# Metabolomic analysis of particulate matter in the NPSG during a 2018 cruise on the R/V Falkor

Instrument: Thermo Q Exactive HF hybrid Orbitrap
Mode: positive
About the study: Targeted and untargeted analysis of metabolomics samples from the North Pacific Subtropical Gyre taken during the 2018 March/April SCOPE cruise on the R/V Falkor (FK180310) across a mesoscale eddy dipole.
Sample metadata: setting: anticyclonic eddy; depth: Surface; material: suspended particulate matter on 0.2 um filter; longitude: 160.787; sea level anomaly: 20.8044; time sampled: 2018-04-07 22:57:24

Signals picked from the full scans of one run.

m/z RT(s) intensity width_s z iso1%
143.107 657 4.5e4 38 - -
287.149 657 4.4e4 56 - -
371.187 658 7.5e4 11 - -
251.164 658 4.6e4 13 - -
261.134 658 4.1e4 22 - -
313.165 659 4.7e4 18 - -
136.076 659 3.9e4 20 - -
418.160 659 2.1e5 13 - -
199.006 659 1.0e5 198 - -
352.233 659 8.2e4 196 - -
209.154 659 5.4e4 92 - -
152.047 659 4.3e4 24 - -
390.212 659 3.9e4 10 - -
185.154 660 5.2e4 33 - -
140.067 660 5.1e4 7 - -
153.128 660 4.9e4 69 - -
140.082 660 4.3e4 41 - -
142.054 661 2.3e5 201 - -
98.069 661 6.6e4 178 - -
190.957 661 6.1e4 174 - -
308.207 661 4.8e4 26 - -
198.149 661 4.7e4 44 - -
360.238 661 4.7e4 31 - -
222.024 661 4.5e4 8 - -
138.100 661 4.0e4 5 - -
166.098 663 5.7e4 187 - -
85.077 664 6.3e4 41 - -
297.170 664 5.1e4 73 - -
144.052 664 4.7e4 8 - -
232.984 666 4.8e4 25 - -
99.041 666 4.0e4 8 - -
188.128 667 1.4e5 505 - -
223.021 667 4.3e4 6 - -
187.144 667 4.2e4 11 - -
327.180 667 4.2e4 8 - -
104.107 669 5.4e4 15 - -
325.202 669 4.8e4 6 - -
232.118 669 4.4e4 9 - -
228.131 669 4.3e4 17 - -
125.045 669 2.9e5 201 - -
216.006 669 6.3e4 102 - -
197.041 669 5.8e4 6 - -
418.244 669 4.6e4 74 - -
318.112 669 4.6e4 54 - -
134.045 670 2.5e5 18 - -
390.249 670 5.2e4 44 - -
122.689 670 4.0e4 4 - -
173.117 670 4.0e4 17 - -
118.035 671 2.1e5 179 - -
350.217 671 1.3e5 198 - -
173.081 671 6.5e4 203 - -
308.991 671 6.1e4 66 - -
167.071 671 5.8e4 48 - -
88.040 671 5.4e4 35 - -
196.097 671 5.3e4 34 - -
498.951 671 5.0e4 8 - -
136.022 671 4.6e4 6 - -
332.170 671 4.4e4 84 - -
102.022 672 3.3e5 201 - -
91.543 672 5.1e4 16 - -
259.118 672 4.8e4 34 - -
175.112 672 4.6e4 24 - -
348.238 672 4.0e4 13 - -
207.138 673 5.0e4 7 - -
93.041 674 4.8e4 26 - -
303.959 674 4.3e4 34 - -
202.108 675 5.6e4 64 - -
294.155 675 4.8e4 12 - -
191.107 675 4.5e4 17 - -
313.165 675 4.5e4 6 - -
253.965 675 4.5e4 41 - -
198.997 675 4.2e4 7 - -
142.048 675 4.2e4 22 - -
222.149 675 4.2e4 5 - -
286.165 675 4.1e4 9 - -
116.118 675 3.9e4 14 - -
414.981 676 5.4e4 101 - -
434.187 676 4.6e4 9 - -
244.191 676 3.9e4 6 - -
199.181 677 4.6e4 16 - -
226.108 677 4.1e4 7 - -
198.040 678 3.3e5 30 - -
170.118 678 1.4e5 495 - -
83.038 678 5.9e4 48 - -
304.212 678 5.2e4 43 - -
398.968 678 5.2e4 6 - -
299.149 678 5.0e4 62 - -
84.056 678 4.9e4 51 - -
249.185 678 4.5e4 19 - -
184.105 678 4.1e4 15 - -
101.026 679 2.6e5 201 - -
408.223 679 6.6e4 202 - -
184.073 679 1.0e5 23 - -
114.956 680 8.0e4 197 - -
173.117 680 4.8e4 14 - -
142.123 680 4.3e4 9 - -
272.186 680 4.1e4 11 - -
126.035 681 5.6e4 85 - -
147.984 682 5.5e4 131 - -
106.038 682 5.4e4 25 - -
